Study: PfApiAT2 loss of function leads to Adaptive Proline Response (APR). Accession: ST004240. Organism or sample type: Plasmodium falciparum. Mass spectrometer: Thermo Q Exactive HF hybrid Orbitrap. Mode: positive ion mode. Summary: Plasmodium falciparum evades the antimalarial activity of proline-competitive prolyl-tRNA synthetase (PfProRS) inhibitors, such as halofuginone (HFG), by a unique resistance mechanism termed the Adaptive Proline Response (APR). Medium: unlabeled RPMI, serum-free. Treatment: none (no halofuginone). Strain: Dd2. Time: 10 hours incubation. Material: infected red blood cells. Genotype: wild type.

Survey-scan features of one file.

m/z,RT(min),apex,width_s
77.038,0.37,3.5e5,1
170.026,0.37,3.4e5,1
141.000,0.38,3.4e6,2
212.074,0.38,1.4e6,1
80.948,0.38,1.1e6,2
236.071,0.38,7.9e5,1
284.330,0.38,5.4e5,2
210.058,0.38,5.1e5,1
194.154,0.38,2.9e5,78
163.133,0.38,1.6e6,17
118.065,0.38,1.2e6,12
104.107,0.38,8.8e5,7
130.159,0.38,8.7e5,64
100.112,0.38,7.8e5,4
760.583,0.38,4.6e5,1
520.509,0.38,3.5e5,5
82.945,0.38,3.3e5,1
90.977,0.39,3.6e5,2
124.087,0.40,3.0e6,2
75.100,0.41,1.8e6,1
124.087,0.42,3.4e6,1
616.176,0.44,4.2e5,2
114.092,0.49,3.0e5,9
324.076,0.52,2.9e5,25
144.982,0.54,3.9e5,62
296.045,0.57,1.1e6,36
158.027,0.60,3.6e6,2
75.100,0.61,9.0e5,3
75.100,0.64,8.5e5,2
158.027,0.68,3.4e6,3
163.133,0.74,1.4e6,2
616.176,0.74,3.2e5,4
102.128,0.75,2.1e6,13
100.076,0.76,3.4e5,20
100.076,0.78,3.5e5,1
123.081,0.82,2.8e5,6
616.176,0.92,3.5e5,2
272.969,0.95,3.8e5,38
100.076,0.96,3.8e5,5
265.003,0.96,3.9e5,31
250.988,0.98,1.0e6,34
102.128,0.99,1.2e6,12
616.176,1.01,3.1e5,7
163.133,1.02,1.5e6,24
100.076,1.10,3.9e5,3
185.115,1.10,3.8e5,3
223.988,1.13,3.8e5,65
100.076,1.13,3.8e5,1
158.027,1.14,3.5e6,2
215.978,1.17,3.3e5,9
74.096,1.20,3.4e6,2
107.070,1.22,3.1e5,69
114.092,1.23,4.5e5,62
364.342,1.26,3.8e5,5
74.096,1.26,3.5e6,2
336.310,1.26,2.8e5,5
100.076,1.26,4.4e5,2
74.096,1.28,3.5e6,11
196.170,1.30,1.7e6,378
163.133,1.30,1.5e6,10
146.081,1.30,3.0e5,48
100.076,1.31,4.8e5,7
171.149,1.32,5.3e5,76
230.140,1.32,6.3e5,69
164.092,1.33,2.9e5,52
163.133,1.37,1.5e6,10
265.003,1.38,7.1e5,18
185.115,1.39,4.2e5,3
100.076,1.40,4.5e5,2
123.081,1.40,4.3e5,40
272.969,1.41,3.0e5,25
371.162,1.46,3.2e5,6
250.988,1.46,1.8e6,20
424.363,1.47,3.0e5,3
100.076,1.48,3.9e5,5
616.176,1.48,3.7e5,6
123.081,1.55,3.4e5,2
125.090,1.56,2.9e5,1
118.065,1.57,5.0e5,2
766.654,1.60,3.6e5,4
702.565,1.60,2.7e5,4
678.565,1.61,4.0e5,5
70.951,1.62,8.5e5,1
680.581,1.62,5.3e5,3
691.526,1.62,4.8e5,4
792.670,1.62,2.7e5,4
269.226,1.62,7.5e5,4
671.560,1.62,4.1e5,4
666.602,1.63,4.9e5,4
668.530,1.63,3.3e5,5
693.541,1.63,2.9e5,4
605.550,1.63,1.6e6,4
665.510,1.63,1.0e6,6
387.289,1.63,5.2e5,4
616.176,1.64,4.8e5,4
672.559,1.64,3.4e5,4
708.555,1.64,3.0e5,4
71.175,1.64,2.9e5,3
684.554,1.64,3.3e6,5
657.527,1.64,1.0e6,4
361.273,1.64,1.0e6,4
669.544,1.64,8.6e5,4
73.394,1.64,7.9e5,4
683.542,1.64,6.4e5,4
71.063,1.64,5.3e5,4
652.586,1.64,4.7e5,4
70.950,1.64,4.5e5,4
623.562,1.64,4.3e5,4
70.726,1.64,3.8e5,4
709.513,1.64,3.6e5,4
73.618,1.64,3.2e5,4
76.284,1.64,2.8e5,4
619.529,1.65,2.1e6,5
601.519,1.65,2.1e6,5
70.727,1.65,1.2e6,2
598.541,1.65,5.3e5,5
654.566,1.65,4.9e5,6
674.570,1.65,4.5e5,4
73.170,1.65,3.5e5,5
625.519,1.65,3.5e5,6
680.522,1.65,3.4e5,4
73.505,1.65,2.9e5,4
645.543,1.65,1.6e6,4
621.545,1.65,1.3e6,4
639.496,1.65,1.3e6,6
626.571,1.65,1.2e6,4
595.530,1.65,1.0e6,5
311.257,1.65,9.6e5,5
622.544,1.65,8.9e5,5
667.527,1.65,8.5e5,5
263.237,1.65,7.9e5,4
327.289,1.65,7.0e5,4
287.236,1.65,6.5e5,4
650.570,1.65,4.0e5,4
285.221,1.65,3.9e5,4
610.183,1.65,3.2e5,5
608.525,1.65,3.1e6,5
641.512,1.65,2.6e6,5
656.524,1.65,2.0e6,5
680.478,1.65,1.5e6,5
70.951,1.65,1.4e6,4
624.555,1.65,1.3e6,4
575.503,1.65,1.3e6,5
584.525,1.65,1.1e6,4
682.538,1.65,1.0e6,5
616.500,1.65,9.2e5,5
70.503,1.65,7.5e5,4
73.716,1.65,7.5e5,4
630.509,1.65,6.3e5,4
599.504,1.65,6.1e5,5
708.510,1.65,6.1e5,4
648.556,1.65,4.9e5,5
363.289,1.65,4.8e5,4
325.273,1.65,4.3e5,4
70.839,1.65,4.3e5,4
652.552,1.65,3.9e5,5
676.549,1.65,3.5e5,5
549.488,1.65,3.2e5,5
73.827,1.65,3.1e5,4
362.276,1.65,2.8e5,4
70.615,1.65,2.8e5,5
335.258,1.66,8.5e5,5
536.165,1.66,5.3e5,4
593.514,1.66,4.3e5,4
627.535,1.66,3.3e5,6
614.483,1.66,3.0e5,2
628.550,1.66,2.8e5,4
606.510,1.66,6.7e5,3
591.498,1.66,5.8e5,5
615.496,1.67,2.1e6,5
582.509,1.67,4.9e5,4
613.481,1.67,5.0e5,5
614.440,1.67,4.6e5,4
359.257,1.67,4.0e5,6
575.283,1.68,4.0e5,2
468.389,1.69,4.8e5,3
534.361,1.69,8.9e5,4
70.810,1.69,7.1e5,4
419.315,1.69,5.7e5,6
479.280,1.69,5.7e5,4
72.702,1.69,5.2e5,5
371.315,1.69,4.5e5,5
214.085,1.69,3.2e5,2
462.324,1.69,1.6e6,3
167.034,1.69,6.2e5,5
682.362,1.69,5.0e5,3
634.648,1.69,3.6e5,3
420.277,1.70,1.2e6,3
545.350,1.70,5.9e5,4
393.290,1.70,4.6e5,5
431.234,1.71,1.4e6,4
560.386,1.71,6.6e5,4
688.498,1.71,3.3e5,3
525.253,1.72,3.0e5,3
392.287,1.72,3.2e6,5
329.160,1.72,4.9e5,4
379.237,1.73,9.8e5,4
403.232,1.73,1.3e6,4
413.266,1.73,9.4e5,4
377.229,1.73,5.2e5,4
172.115,1.73,5.1e5,6
361.222,1.73,3.9e5,4
71.086,1.73,3.6e5,3
420.332,1.73,3.2e5,4
546.438,1.73,3.0e5,5
531.443,1.74,4.8e5,7
556.457,1.74,3.2e5,7
463.378,1.74,2.1e6,7
279.159,1.74,2.1e6,6
251.047,1.74,6.6e5,3
475.297,1.74,4.3e5,2
414.269,1.74,3.2e5,3
436.341,1.74,3.0e5,3
365.222,1.75,2.4e6,4
544.421,1.75,7.4e5,5
484.254,1.75,6.2e5,3
245.138,1.75,4.7e5,5
518.405,1.76,6.6e5,5
205.086,1.76,6.4e5,3
329.152,1.76,3.2e5,3
279.231,1.76,3.1e5,4
105.034,1.76,2.9e5,3
163.075,1.76,3.3e6,3
343.153,1.76,7.2e5,3
297.242,1.76,3.5e5,5
531.408,1.77,3.5e6,4
221.096,1.77,3.1e5,3
375.181,1.77,3.1e5,3
149.060,1.78,5.6e5,4
495.405,1.78,4.4e5,5
528.426,1.78,3.1e6,7
229.143,1.78,1.8e6,6
493.388,1.78,1.4e6,3
530.442,1.78,1.3e6,7
553.390,1.78,1.2e6,2
532.411,1.78,1.2e6,4
467.373,1.78,1.0e6,3
323.175,1.78,6.8e5,5
549.376,1.78,4.5e5,3
500.394,1.78,3.9e5,5
474.379,1.78,3.7e5,6
565.407,1.78,3.6e5,2
479.373,1.78,2.8e5,5
502.410,1.79,2.9e6,6
533.381,1.79,1.4e6,3
488.394,1.79,6.7e5,6
514.410,1.79,5.9e5,6
535.398,1.79,5.8e5,3
259.205,1.79,3.5e5,3
431.094,1.79,2.2e6,2
507.365,1.79,1.5e6,3
619.530,1.79,9.6e5,3
526.410,1.79,6.9e5,6
624.555,1.79,6.8e5,4
445.367,1.79,6.0e5,11
327.289,1.79,6.0e5,4
523.361,1.79,3.9e5,5
637.480,1.79,3.7e5,3
519.366,1.79,3.6e5,3
215.128,1.79,3.3e5,4
70.727,1.79,3.3e5,4
493.350,1.79,3.0e5,3
593.514,1.79,2.8e5,3
165.127,1.80,3.3e5,9
582.509,1.80,3.8e5,4
603.534,1.81,2.4e6,4
311.258,1.81,9.9e5,4
285.242,1.81,8.0e5,3
397.382,1.81,6.1e5,2
549.488,1.81,4.9e5,3
361.273,1.81,4.5e5,4
620.532,1.81,4.0e5,4
381.351,1.81,3.8e5,2
133.065,1.81,3.7e5,5
325.273,1.81,3.7e5,3
189.164,1.81,3.2e5,3
395.366,1.81,3.2e5,2
375.216,1.81,3.1e5,5
625.559,1.81,3.0e5,3
355.063,1.81,2.9e5,2
623.562,1.81,2.9e5,3
448.305,1.81,2.0e6,5
621.545,1.81,8.9e5,3
161.132,1.81,7.9e5,2
243.210,1.81,6.3e5,2
338.277,1.81,6.1e5,4
121.102,1.81,5.9e5,3
135.117,1.81,5.6e5,2
299.258,1.81,4.8e5,6
182.962,1.81,4.2e5,3
365.320,1.81,3.2e5,3
219.211,1.81,3.0e5,2
341.304,1.82,3.4e6,4
577.518,1.82,3.3e6,3
643.527,1.82,3.2e6,5
453.261,1.82,2.8e6,4
250.988,1.82,2.7e6,4
367.335,1.82,2.1e6,3
223.988,1.82,1.5e6,4
584.525,1.82,1.3e6,4
645.543,1.82,1.1e6,5
265.003,1.82,1.1e6,2
605.550,1.82,1.1e6,3
601.519,1.82,1.0e6,4
595.529,1.82,9.5e5,3
431.279,1.82,8.1e5,4
626.571,1.82,7.9e5,4
575.503,1.82,7.8e5,3
516.426,1.82,7.2e5,5
616.176,1.82,6.9e5,3
598.540,1.82,6.0e5,3
147.117,1.82,5.8e5,2
383.366,1.82,5.7e5,2
70.951,1.82,5.5e5,4
175.148,1.82,5.2e5,3
521.382,1.82,5.2e5,3
481.389,1.82,4.7e5,4
661.156,1.82,4.5e5,2
149.132,1.82,4.3e5,3
203.179,1.82,4.3e5,2
589.480,1.82,3.9e5,4
217.143,1.82,3.9e5,3
272.969,1.82,3.4e5,5
625.178,1.82,3.3e5,2
399.325,1.82,1.9e6,2
462.202,1.82,9.6e5,4
200.972,1.82,5.8e5,4
257.226,1.82,3.7e5,2
295.226,1.82,3.4e5,10
502.244,1.82,2.7e5,3
409.331,1.83,3.3e5,3
625.319,1.84,1.4e6,3
620.363,1.84,1.4e6,3
387.325,1.84,7.0e5,3
632.452,1.84,6.7e5,3
463.206,1.84,3.4e5,3
449.149,1.84,1.8e6,3
611.303,1.84,8.4e5,2
417.336,1.84,7.5e5,3
279.113,1.84,6.4e5,6
291.101,1.84,4.7e5,4
457.329,1.84,3.6e5,3
372.186,1.84,3.1e5,4
606.348,1.85,6.8e5,3
743.364,1.85,4.5e5,5
656.633,1.85,3.0e5,3
522.238,1.85,4.4e5,3
674.643,1.85,4.4e5,3
563.265,1.85,3.5e5,3
157.049,1.85,2.9e5,5
277.128,1.86,6.2e5,5
203.091,1.86,4.0e5,5
418.176,1.86,3.5e5,5
597.290,1.86,3.3e5,2
450.152,1.86,3.2e5,4
670.610,1.86,1.2e6,3
329.149,1.86,6.2e5,3
592.333,1.86,3.6e5,3
672.629,1.86,3.4e5,3
668.595,1.87,1.4e6,3
634.612,1.87,2.9e5,3
98.984,1.87,8.3e5,3
644.597,1.87,6.2e5,3
211.109,1.88,1.4e6,3
597.270,1.88,7.0e5,3
155.047,1.88,6.0e5,3
455.225,1.88,1.2e6,3
620.597,1.88,1.2e6,3
602.587,1.88,9.4e5,3
450.270,1.88,6.4e5,3
415.232,1.88,6.3e5,3
626.588,1.88,4.4e5,3
454.174,1.88,3.3e5,5
657.255,1.88,2.9e5,6
174.149,1.88,2.7e5,3
432.191,1.89,9.5e5,5
227.128,1.89,4.2e5,14
509.211,1.89,3.1e5,3
253.180,1.89,2.7e5,6
415.211,1.90,3.3e5,7
508.208,1.90,9.4e5,3
178.086,1.90,5.0e5,3
496.244,1.90,3.1e5,3
510.224,1.91,6.1e5,2
441.209,1.91,4.5e5,3
418.280,1.91,3.6e5,5
195.138,1.91,3.3e5,5
663.242,1.91,1.1e6,4
633.231,1.91,6.6e5,4
546.525,1.91,5.6e5,3
566.551,1.91,4.0e5,3
155.107,1.91,2.9e5,6
564.535,1.91,7.4e5,3
616.175,1.93,4.8e5,1
760.584,1.93,4.8e5,2
368.389,1.93,3.5e5,2
289.273,1.93,2.9e5,3
267.112,1.93,2.8e5,4
520.509,1.93,3.4e6,3
538.520,1.93,3.1e6,3
